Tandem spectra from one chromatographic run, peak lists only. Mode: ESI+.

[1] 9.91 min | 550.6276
msms = [(135.0827,27),(226.9562,42),(240.9186,24),(262.9174,25),(282.3148,25),(376.8887,29),(408.2304,27),(482.3962,35),(483.1789,25),(516.2642,25),(527.9649,25),(528.2911,27),(547.3560,35),(550.6302,100)]

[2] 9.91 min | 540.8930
msms = [(133.0916,21),(134.0208,27),(135.0023,24),(158.9654,25),(200.9542,100),(215.1348,21),(226.9545,40),(270.0811,23),(300.9092,23),(314.8945,23),(337.9316,23),(420.8235,24),(538.6074,39),(539.2566,42)]

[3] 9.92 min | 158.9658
msms = [(131.0583,15),(145.0741,53),(146.0867,100),(149.1329,26)]

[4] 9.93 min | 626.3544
msms = [(158.9624,22),(200.9554,28),(216.9197,31),(226.9522,38),(294.9835,21),(298.1709,23),(340.3505,23),(352.8979,62),(376.8832,22),(496.8532,21),(513.2942,25),(518.8098,33),(624.6310,41),(626.3524,100)]

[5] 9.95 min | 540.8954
msms = [(90.9772,16),(129.9852,19),(135.0027,35),(161.1356,16),(197.9796,16),(200.9536,100),(203.0323,14),(226.9525,26),(270.9864,15),(281.1390,19),(435.8113,17),(476.8217,14),(497.3102,16),(539.3490,16)]

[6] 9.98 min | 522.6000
msms = [(107.9664,13),(182.8935,10),(244.9044,13),(285.1206,12),(291.1541,10),(322.8756,10),(385.1827,13),(387.1695,14),(498.8737,10),(498.9722,12),(499.2733,14),(519.2632,12),(520.8290,12),(522.6024,100)]

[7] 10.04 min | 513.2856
msms = [(135.0064,34),(158.9678,34),(174.9400,75),(226.9522,80),(242.9264,72),(292.1193,45),(306.1622,35),(379.1833,37),(466.8574,35),(510.5632,100),(510.8757,51),(511.3257,47),(511.5626,61),(513.2906,74)]

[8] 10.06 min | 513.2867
msms = [(158.9643,48),(176.0685,38),(191.0408,31),(226.9561,78),(242.9276,51),(243.9492,28),(244.9792,31),(264.9252,25),(380.2304,29),(381.3014,25),(478.7750,40),(510.5663,94),(510.8232,25),(513.2910,100)]

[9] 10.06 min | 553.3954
msms = [(141.9878,21),(166.0919,19),(226.9549,19),(256.1302,22),(263.1973,31),(313.1841,100),(314.1860,34),(315.1841,27),(385.3663,25),(390.8474,19),(550.3259,23),(550.6326,92),(551.6349,65),(553.3918,71)]

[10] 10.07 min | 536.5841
msms = [(129.9886,9),(134.9995,10),(157.0939,12),(158.9639,9),(177.0840,10),(197.9740,17),(198.9833,9),(336.9262,9),(366.9178,11),(481.5616,9),(513.2897,9),(514.2776,11),(514.3543,9),(536.5848,100)]

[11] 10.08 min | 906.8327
msms = [(226.9543,37),(283.0212,27),(362.9281,50),(372.1975,23),(412.8799,23),(430.9176,100),(480.8239,22),(498.9105,49),(566.8989,42),(634.8894,28),(702.2601,27),(810.7308,30),(836.0687,25),(903.2261,29)]

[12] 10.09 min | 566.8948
msms = [(90.9810,7),(158.9659,44),(207.1020,7),(219.0906,8),(226.9532,100),(227.9677,8),(294.9434,9),(299.3080,12),(309.3323,7),(431.8774,7),(506.1590,7),(535.3308,10),(542.6495,7),(542.9648,8)]

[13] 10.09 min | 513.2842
msms = [(137.0607,50),(158.9628,84),(174.9423,69),(174.9516,59),(200.9557,81),(239.9631,46),(242.9240,82),(363.1080,56),(379.9123,67),(431.3895,45),(450.8373,50),(510.5650,99),(511.5789,100),(513.2836,97)]

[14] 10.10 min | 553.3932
msms = [(166.0919,31),(211.0414,26),(226.9570,36),(254.2929,43),(263.1983,25),(313.1814,69),(352.8997,28),(381.3100,24),(447.1979,26),(448.3603,26),(502.7931,24),(550.6296,100),(551.6428,81),(551.7134,24)]

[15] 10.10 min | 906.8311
msms = [(226.9553,100),(270.9846,30),(294.9391,32),(311.9384,26),(362.9320,34),(372.1553,26),(430.9195,61),(444.9449,26),(498.9013,56),(566.9019,56),(567.9077,26),(643.2421,26),(651.8667,30),(727.4383,26)]

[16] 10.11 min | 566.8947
msms = [(122.0659,5),(158.9656,49),(226.9541,100),(227.9579,11),(267.0414,5),(282.3135,8),(299.3082,8),(300.8920,5),(310.3342,6),(390.8501,8),(458.8678,6),(498.9448,6),(542.6216,6),(543.9808,5)]

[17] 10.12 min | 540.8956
msms = [(129.9862,15),(135.0041,24),(135.1036,9),(197.9768,10),(200.9533,100),(264.2745,10),(284.3080,11),(301.8905,10),(399.2888,9),(472.2653,12),(498.6070,9),(520.5928,10),(537.5890,10),(538.3058,17)]

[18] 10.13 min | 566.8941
msms = [(90.9772,8),(129.9874,5),(134.9995,6),(158.9655,35),(197.9768,6),(226.9528,100),(269.9438,6),(281.2925,6),(298.9068,7),(310.3128,10),(311.3307,6),(337.1601,7),(542.9833,7),(565.3767,13)]

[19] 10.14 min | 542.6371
msms = [(135.0044,23),(158.9653,31),(200.9536,100),(202.9954,21),(216.9191,19),(226.9534,20),(253.1134,22),(268.9428,43),(312.9868,20),(336.9300,28),(420.2358,23),(503.5073,19),(527.8698,18),(540.3477,21)]

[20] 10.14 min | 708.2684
msms = [(135.0009,23),(146.9801,23),(226.9559,43),(241.2245,19),(250.1616,21),(265.9728,18),(310.9164,35),(336.9262,26),(458.8319,19),(480.8263,23),(597.8428,22),(667.2411,100),(668.2463,66),(669.2511,88)]

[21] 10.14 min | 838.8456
msms = [(90.9791,16),(192.0241,15),(200.9562,21),(226.9527,100),(294.9430,24),(362.9323,45),(430.9156,58),(431.9271,24),(498.9041,41),(601.7811,15),(659.8073,16),(699.2941,16),(768.5998,27),(769.6084,21)]

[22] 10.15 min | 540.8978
msms = [(129.9908,15),(135.0029,29),(158.9681,16),(197.9824,29),(200.9520,100),(226.9549,31),(255.1279,17),(268.2895,16),(270.9879,18),(305.1497,16),(524.2728,16),(537.5908,27),(538.5871,24),(539.3074,18)]

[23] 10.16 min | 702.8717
msms = [(123.1192,4),(158.9637,10),(184.0758,24),(226.9531,100),(227.9497,6),(284.2945,5),(294.9408,18),(298.9137,5),(338.2814,6),(362.9295,24),(363.9278,8),(430.9189,9),(522.5518,4),(522.9203,5)]

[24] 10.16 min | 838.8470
msms = [(158.9642,24),(226.9529,53),(343.8770,25),(362.9284,83),(363.9299,34),(430.9190,100),(498.8985,27),(498.9249,44),(563.3343,25),(570.3992,25),(698.8205,24),(768.6030,59),(769.6109,55),(774.5486,26)]

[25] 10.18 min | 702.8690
msms = [(123.0419,6),(158.9687,27),(184.0766,14),(194.0897,6),(226.9540,100),(279.2701,7),(294.9387,15),(362.9268,39),(430.9144,10),(588.5701,7),(650.4295,7),(669.4529,7),(670.9130,7),(700.8738,6)]

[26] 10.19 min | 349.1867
msms = [(142.9617,21),(144.9340,18),(163.0715,18),(174.1013,20),(193.0818,18),(209.1174,21),(332.2230,16),(333.1686,18),(349.1867,100)]

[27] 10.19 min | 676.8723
msms = [(200.9566,100),(201.9551,23),(226.9491,27),(268.9441,21),(270.9818,19),(277.1787,20),(321.1765,20),(336.9302,28),(363.2938,20),(404.9166,20),(458.8337,22),(484.3082,24),(505.3534,20),(675.3205,20)]

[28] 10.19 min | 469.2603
msms = [(129.9914,26),(150.0994,23),(200.9545,35),(230.9263,26),(237.1494,23),(265.9600,62),(283.3088,25),(352.8997,23),(437.8036,26),(466.5383,89),(467.2942,23),(467.3348,23),(467.5427,100),(469.2641,31)]

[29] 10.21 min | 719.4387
msms = [(158.9693,36),(184.0772,25),(226.9496,40),(265.2460,24),(362.9260,22),(378.9625,24),(380.9494,22),(404.9117,25),(430.9804,25),(448.9125,32),(488.8783,24),(540.9170,23),(679.4771,34),(719.4419,100)]

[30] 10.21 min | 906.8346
msms = [(108.0844,19),(128.9593,19),(158.9667,22),(226.9510,43),(227.9613,18),(230.1558,23),(362.9282,28),(363.9377,18),(406.9527,18),(430.9187,100),(498.9152,26),(566.8767,26),(570.9744,19),(702.8668,26)]

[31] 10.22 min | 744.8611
msms = [(150.1286,24),(200.9549,82),(226.9558,54),(270.9791,37),(336.9265,100),(362.9295,31),(401.9489,27),(404.9185,34),(472.9070,35),(516.8036,25),(540.3339,31),(588.7874,31),(603.5467,45),(607.8010,28)]

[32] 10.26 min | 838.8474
msms = [(175.0348,15),(226.9534,37),(227.9566,27),(252.0222,18),(294.9381,26),(362.9326,69),(430.9189,100),(434.8936,15),(498.9052,18),(508.8445,20),(566.8881,20),(590.7932,15),(634.8755,21),(697.2535,15)]

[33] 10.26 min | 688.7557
msms = [(150.1272,47),(151.1317,71),(226.9521,69),(329.3563,45),(336.9299,47),(430.9267,66),(557.3184,47),(575.5345,48),(587.8268,49),(667.2576,100),(667.7509,53),(668.2569,75),(668.7440,94),(669.7516,47)]

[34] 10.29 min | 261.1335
msms = [(135.0851,51),(137.0956,55),(162.0970,45),(176.1398,43),(177.1264,62),(189.1037,39),(205.1354,55),(206.1436,79),(247.1270,40),(248.1274,42),(261.1315,100)]

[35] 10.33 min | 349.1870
msms = [(129.9864,13),(291.1574,27),(349.1895,100)]

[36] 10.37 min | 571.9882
msms = [(129.9897,41),(158.9652,100),(226.9522,49),(239.9696,48),(254.1434,39),(256.1239,42),(366.8797,37),(390.8671,44),(398.8793,38),(434.0764,45),(459.3582,44),(532.8472,42),(534.8633,48),(538.8084,41)]

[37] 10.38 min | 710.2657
msms = [(141.1282,37),(158.9728,33),(226.9502,80),(235.1310,28),(265.9672,29),(270.9825,24),(286.9618,23),(389.2595,27),(481.8718,23),(526.8415,32),(667.2418,63),(668.2427,86),(669.2435,100),(670.2550,34)]

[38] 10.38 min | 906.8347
msms = [(135.0014,26),(135.0249,31),(158.9644,25),(226.9520,77),(294.9288,25),(362.9317,60),(363.9276,24),(412.2492,23),(430.9180,100),(498.9081,84),(566.8894,46),(619.4850,24),(741.5316,36),(793.4780,24)]

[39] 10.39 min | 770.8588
msms = [(158.9675,26),(226.9552,91),(227.9574,20),(294.9433,26),(295.9436,13),(296.9934,20),(303.2683,13),(313.2016,13),(362.9309,100),(363.9428,25),(430.9189,24),(431.9519,16),(498.9096,14),(768.5705,13)]

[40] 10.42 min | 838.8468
msms = [(158.9675,33),(226.9548,67),(294.9388,28),(362.9295,100),(363.9330,28),(430.9181,93),(431.9316,26),(434.9226,22),(447.9137,21),(498.8990,56),(566.8953,22),(634.8755,30),(767.6792,23),(771.6435,22)]

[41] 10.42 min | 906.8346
msms = [(158.9665,54),(226.9546,57),(294.9425,55),(362.9323,59),(401.9537,43),(430.9221,100),(430.9650,54),(431.9087,41),(498.9001,82),(500.9785,42),(566.8939,51),(634.8834,44),(692.3434,39),(730.3397,42)]

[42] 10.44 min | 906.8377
msms = [(226.9571,100),(294.9398,43),(362.9325,63),(430.9254,97),(465.2333,30),(498.9121,58),(546.9091,32),(565.2300,29),(566.8887,33),(569.9049,30),(634.8912,29),(725.7592,29),(726.2525,30),(763.7637,35)]

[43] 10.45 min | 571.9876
msms = [(137.0583,58),(165.0828,56),(197.0761,95),(226.9608,63),(228.9576,45),(296.9968,45),(336.9336,100),(356.1486,45),(391.8632,54),(404.9404,45),(438.1827,58),(527.9563,46),(538.2952,54),(570.3469,56)]

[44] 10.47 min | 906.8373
msms = [(90.9791,25),(226.9534,44),(278.0276,25),(362.9329,63),(363.3659,27),(430.9145,100),(467.0036,27),(498.9043,41),(565.1969,25),(566.8896,50),(566.9714,25),(576.8243,34),(634.8755,32),(754.8085,24)]

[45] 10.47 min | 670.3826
msms = [(136.1120,100),(150.1287,43),(226.9498,56),(265.9799,46),(378.8811,45),(405.9095,43),(542.2879,43),(604.3298,43),(607.8059,46),(629.3774,95),(630.3833,50),(667.4089,65),(668.6160,57),(670.3854,46)]

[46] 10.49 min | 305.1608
msms = [(91.0588,48),(212.2388,100),(213.2677,15),(214.1405,30),(260.1559,43),(265.1455,39),(288.1632,48),(303.2094,25),(305.1596,76)]

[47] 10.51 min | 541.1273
msms = [(129.9863,14),(151.0322,12),(158.9638,28),(200.9549,63),(202.9926,17),(226.9525,13),(254.2883,13),(300.8816,12),(424.8504,12),(492.2724,14),(538.2977,13),(538.5818,17),(538.8053,14),(541.1250,100)]

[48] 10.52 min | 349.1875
msms = [(129.9829,18),(133.0618,16),(142.9546,16),(173.1049,21),(184.0772,15),(237.1065,20),(287.1337,17),(304.2361,15),(325.7185,15),(330.2852,18),(347.1879,19),(349.1867,100)]

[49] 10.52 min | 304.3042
msms = [(91.0539,38),(129.9897,36),(187.1029,4),(212.2408,100),(213.2480,36),(261.1488,44)]

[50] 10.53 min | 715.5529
msms = [(200.9531,22),(226.9521,27),(269.0943,15),(363.2787,15),(438.8828,14),(535.8478,13),(578.5272,14),(624.8263,18),(626.8427,13),(638.8482,13),(647.5604,100),(648.5658,66),(649.5809,28),(713.4110,14)]

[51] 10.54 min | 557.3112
msms = [(162.9521,17),(166.1252,18),(216.9272,23),(218.9316,19),(226.9547,100),(260.0340,15),(352.9080,25),(355.2740,16),(358.8900,17),(398.8872,17),(445.9068,15),(488.3504,17),(513.9572,20),(554.3620,17)]

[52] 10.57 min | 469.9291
msms = [(129.9869,23),(172.1218,22),(200.9557,71),(226.1128,22),(226.9547,26),(265.9646,100),(266.9674,23),(336.9328,27),(347.1731,27),(375.1945,26),(399.1814,24),(431.4226,26),(468.2990,23),(469.9228,32)]

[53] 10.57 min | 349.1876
msms = [(148.0074,25),(150.1311,44),(179.0812,19),(216.0465,15),(218.0490,9),(235.9923,13),(333.2722,16),(345.7802,15),(347.2436,17),(349.1877,100)]

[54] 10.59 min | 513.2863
msms = [(106.9526,52),(135.0110,59),(158.9640,51),(211.0906,56),(226.9586,94),(241.0484,60),(242.9255,79),(309.0208,71),(379.2918,50),(510.3483,56),(510.5616,100),(510.8217,60),(511.3797,58),(511.5706,72)]

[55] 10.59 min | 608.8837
msms = [(151.1521,13),(158.9678,12),(200.9538,100),(201.9618,14),(226.9523,35),(233.1302,15),(254.2799,13),(267.9985,14),(270.9830,15),(284.3046,13),(336.9303,37),(450.8754,12),(466.8702,17),(607.3448,12)]

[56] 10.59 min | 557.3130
msms = [(158.9618,46),(200.9522,42),(214.9947,43),(216.9266,94),(226.9510,72),(270.9813,63),(271.9781,47),(295.1544,52),(352.8984,82),(376.9003,89),(386.8445,48),(420.8896,100),(554.3765,50),(554.8627,45)]

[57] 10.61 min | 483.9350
msms = [(116.0555,28),(158.9728,30),(226.9575,22),(283.0108,22),(295.1476,26),(336.1778,27),(375.2138,28),(375.9659,23),(395.1043,23),(439.1622,28),(481.2707,48),(481.5555,23),(482.2039,25),(483.9301,100)]

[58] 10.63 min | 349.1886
msms = [(129.9897,21),(134.9463,3),(143.0522,26),(212.2401,27),(235.0943,21),(289.1810,20),(347.1657,18),(347.2510,15),(349.1864,100)]

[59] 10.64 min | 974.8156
msms = [(226.9530,100),(418.2758,35),(430.9161,85),(432.9327,35),(498.9048,83),(498.9418,41),(562.8856,40),(566.9028,60),(567.9276,36),(568.9171,38),(610.3305,47),(635.8738,38),(689.7956,43),(805.7405,40)]

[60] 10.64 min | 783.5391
msms = [(135.0064,19),(184.0757,15),(226.9541,27),(242.9281,17),(301.1440,16),(378.9392,18),(448.0036,19),(466.8788,26),(514.9178,16),(534.8474,21),(647.5648,100),(648.5710,58),(649.5807,16),(781.5497,29)]

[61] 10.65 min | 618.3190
msms = [(298.9183,4),(315.0607,25),(316.0652,7),(317.0586,10),(333.0711,45),(334.0752,8),(335.0674,18),(521.2297,100),(522.2319,40),(523.2289,54),(524.2269,24),(577.2872,10),(578.2905,8),(579.2897,6)]

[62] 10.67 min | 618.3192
msms = [(226.9562,5),(315.0635,23),(316.0659,8),(317.0577,12),(333.0709,28),(334.0749,5),(335.0708,14),(336.0721,6),(521.2311,100),(522.2316,32),(523.2278,55),(524.2328,6),(577.2882,7),(578.2953,5)]

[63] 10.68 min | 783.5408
msms = [(146.9874,8),(157.0914,10),(158.9694,20),(184.0751,20),(200.9562,11),(242.9245,8),(310.9445,12),(376.9428,9),(446.9176,9),(647.5617,100),(648.5668,42),(649.5798,13),(714.9002,9),(715.4111,8)]

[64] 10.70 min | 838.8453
msms = [(198.1420,16),(216.9191,22),(226.9548,100),(227.9582,22),(277.0926,19),(294.9420,19),(362.9326,71),(363.2938,16),(410.9048,19),(430.9186,93),(472.9229,16),(498.9051,20),(522.8475,18),(693.8576,17)]

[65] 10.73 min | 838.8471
msms = [(195.0947,26),(226.9543,88),(227.9473,21),(294.9382,22),(362.9284,100),(430.9180,88),(430.9845,25),(431.9233,37),(461.9467,25),(498.9182,42),(566.8963,42),(567.8972,25),(610.7632,25),(649.5720,23)]

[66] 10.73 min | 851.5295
msms = [(158.9668,74),(226.9547,100),(243.9430,25),(310.9348,23),(375.9466,24),(443.0369,26),(446.8985,27),(472.9359,22),(647.5577,76),(648.5543,39),(648.5739,52),(760.8898,25),(780.5329,35),(780.5674,29)]

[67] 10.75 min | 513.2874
msms = [(123.0883,37),(226.9510,100),(227.9570,35),(242.9307,56),(292.1669,37),(309.9802,33),(364.9382,40),(469.9327,51),(480.8239,33),(510.5622,73),(510.8217,35),(511.2626,33),(511.3167,45),(511.5657,35)]

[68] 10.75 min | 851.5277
msms = [(158.9681,60),(225.1054,12),(226.9532,100),(265.9823,16),(488.8519,13),(515.1851,10),(535.9250,11),(551.9191,13),(582.8962,10),(624.8412,18),(647.5684,33),(648.5723,12),(692.8201,11),(780.4808,12)]

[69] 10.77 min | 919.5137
msms = [(177.1131,5),(200.9533,4),(226.9542,100),(294.9441,22),(381.3061,5),(406.9607,4),(447.9179,5),(465.2161,4),(482.3175,4),(489.2480,6),(498.9004,5),(648.5585,6),(715.7252,5),(767.8060,5)]

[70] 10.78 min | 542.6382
msms = [(133.9886,19),(137.0164,21),(150.1351,23),(200.9572,100),(226.9523,26),(243.9399,18),(268.9563,34),(268.9931,18),(270.9739,40),(271.9819,18),(336.9301,43),(428.8635,18),(468.8719,22),(539.3259,24)]

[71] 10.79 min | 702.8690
msms = [(90.9867,5),(158.9670,14),(226.9525,100),(227.9592,8),(282.2881,6),(294.9408,20),(336.9372,6),(339.2926,8),(345.1477,7),(362.9311,22),(366.0111,5),(430.9244,9),(670.3878,8),(699.5762,6)]

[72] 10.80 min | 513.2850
msms = [(137.0583,32),(150.1359,32),(181.1217,29),(226.9548,81),(242.9318,42),(270.9813,31),(311.9384,43),(330.8569,30),(355.0865,33),(510.3361,34),(510.5708,61),(511.3391,41),(511.5674,49),(513.2816,100)]

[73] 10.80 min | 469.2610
msms = [(129.9862,53),(158.9628,36),(197.0901,50),(197.9794,36),(200.9536,91),(226.9560,55),(227.9707,46),(265.9604,37),(266.9699,39),(317.1800,41),(339.1510,56),(399.1655,40),(466.5374,100),(467.5417,58)]

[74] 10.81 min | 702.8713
msms = [(158.9638,9),(184.0685,10),(226.9542,100),(227.9570,12),(265.9661,7),(270.9846,6),(294.9091,8),(294.9426,8),(362.9320,26),(430.9218,11),(494.5728,8),(526.8780,6),(558.4842,6),(671.4111,8)]

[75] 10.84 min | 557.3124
msms = [(140.9628,72),(150.1275,74),(210.1173,66),(216.9259,100),(218.9237,96),(226.9542,78),(265.9680,60),(267.0967,69),(283.0175,76),(354.8898,69),(362.9335,62),(375.9813,67),(513.6188,71),(517.5096,80)]

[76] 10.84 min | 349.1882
msms = [(164.0820,28),(275.1579,27),(349.1843,100)]

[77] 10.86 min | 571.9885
msms = [(123.0441,30),(150.1311,31),(158.9653,31),(226.9528,100),(226.9785,38),(287.3327,30),(404.9358,27),(439.1717,36),(532.9758,34),(538.3215,37),(538.7899,37),(540.3663,29),(569.3492,28),(571.9950,32)]

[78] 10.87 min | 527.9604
msms = [(200.9477,51),(210.1115,63),(217.9286,45),(226.9534,100),(235.7967,59),(258.9184,46),(265.9636,48),(392.9039,46),(482.3787,46),(483.4020,45),(483.9448,60),(496.3343,45),(508.5662,45),(526.3737,67)]

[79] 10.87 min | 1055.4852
msms = [(158.9679,14),(163.0054,16),(226.9539,100),(250.1993,15),(294.9384,29),(362.9287,71),(430.9155,63),(431.9188,14),(647.5497,21),(648.5618,16),(786.8320,16),(828.7592,15),(888.7563,18),(946.7426,14)]

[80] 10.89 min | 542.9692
msms = [(134.9995,25),(151.1325,26),(158.9653,21),(200.9547,100),(226.9551,20),(243.9398,20),(270.9796,71),(272.9867,21),(279.1270,21),(336.9427,60),(340.0568,20),(383.9182,26),(443.3595,19),(542.9741,25)]

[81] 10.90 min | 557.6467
msms = [(150.1237,81),(200.9541,100),(205.0906,60),(216.9300,91),(226.9572,98),(240.9217,97),(249.0830,61),(253.2654,59),(261.1424,53),(294.9451,57),(307.0125,71),(352.8848,65),(498.6025,76),(557.6426,64)]

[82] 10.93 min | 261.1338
msms = [(133.9609,39),(163.1553,41),(164.1126,60),(176.1266,38),(180.9905,37),(189.1064,47),(194.1174,40),(201.1057,59),(205.1326,100),(231.1502,50),(247.1238,73),(259.1394,38)]

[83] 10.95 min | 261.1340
msms = [(175.0664,21),(177.1264,44),(205.1294,45),(217.1448,44),(243.1882,30),(244.1108,45),(248.1354,100),(250.8640,40)]

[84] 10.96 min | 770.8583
msms = [(136.1117,8),(158.9707,8),(226.9538,100),(277.1522,8),(294.9438,16),(296.9453,8),(325.0723,10),(343.1761,9),(362.9311,45),(362.9980,8),(430.9165,26),(431.9290,11),(498.9082,14),(658.7596,8)]

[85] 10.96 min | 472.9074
msms = [(132.9860,15),(135.0042,36),(197.9712,15),(200.9556,100),(222.1264,14),(223.0914,19),(226.9541,24),(265.9668,19),(270.9864,29),(380.8593,17),(424.7930,18),(425.9053,21),(470.2606,17),(471.3340,34)]

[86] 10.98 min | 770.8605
msms = [(135.0031,10),(158.9641,10),(159.9680,8),(226.9528,100),(228.9557,8),(242.9245,9),(294.9391,11),(295.9404,10),(362.9298,57),(430.9169,67),(491.9457,9),(494.5645,15),(498.8954,13),(604.8215,9)]

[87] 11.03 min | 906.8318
msms = [(226.9541,58),(283.0175,13),(295.9379,12),(333.1668,12),(362.9298,29),(379.3035,11),(428.1590,12),(430.9179,100),(431.9185,11),(498.9006,14),(499.9091,26),(500.9250,12),(567.9207,17),(636.8879,15)]

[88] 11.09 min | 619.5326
msms = [(129.9897,10),(155.1047,11),(158.9695,11),(226.9530,36),(265.9466,11),(266.9569,10),(299.9227,14),(370.8855,11),(404.9117,10),(413.3369,11),(417.9095,14),(541.7968,12),(617.1523,17),(619.5308,100)]

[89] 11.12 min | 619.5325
msms = [(129.9920,7),(158.9628,7),(200.9529,7),(226.9499,11),(265.9710,6),(298.9102,9),(310.3447,7),(336.9448,8),(341.3279,6),(504.4142,7),(553.4022,7),(585.5371,7),(617.0355,8),(619.5361,100)]

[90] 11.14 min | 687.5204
msms = [(133.0870,7),(158.9649,7),(200.9518,7),(226.9520,10),(238.0421,7),(265.9661,7),(413.3046,7),(592.8412,7),(619.5313,100),(620.5328,46),(621.5420,19),(645.7025,7),(685.4409,29),(685.5760,9)]

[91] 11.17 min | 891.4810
msms = [(158.9653,22),(200.9562,12),(226.9536,100),(227.9558,7),(228.9595,7),(294.9460,12),(320.9090,9),(362.9214,13),(418.8702,7),(505.3131,7),(511.2446,8),(567.8970,7),(782.7732,7),(888.5427,8)]

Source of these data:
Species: Homo sapiens
Instrument: maXis
Preparation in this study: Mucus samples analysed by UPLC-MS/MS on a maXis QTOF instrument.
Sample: material: sinus mucus
Dataset: CF sinusitis samples
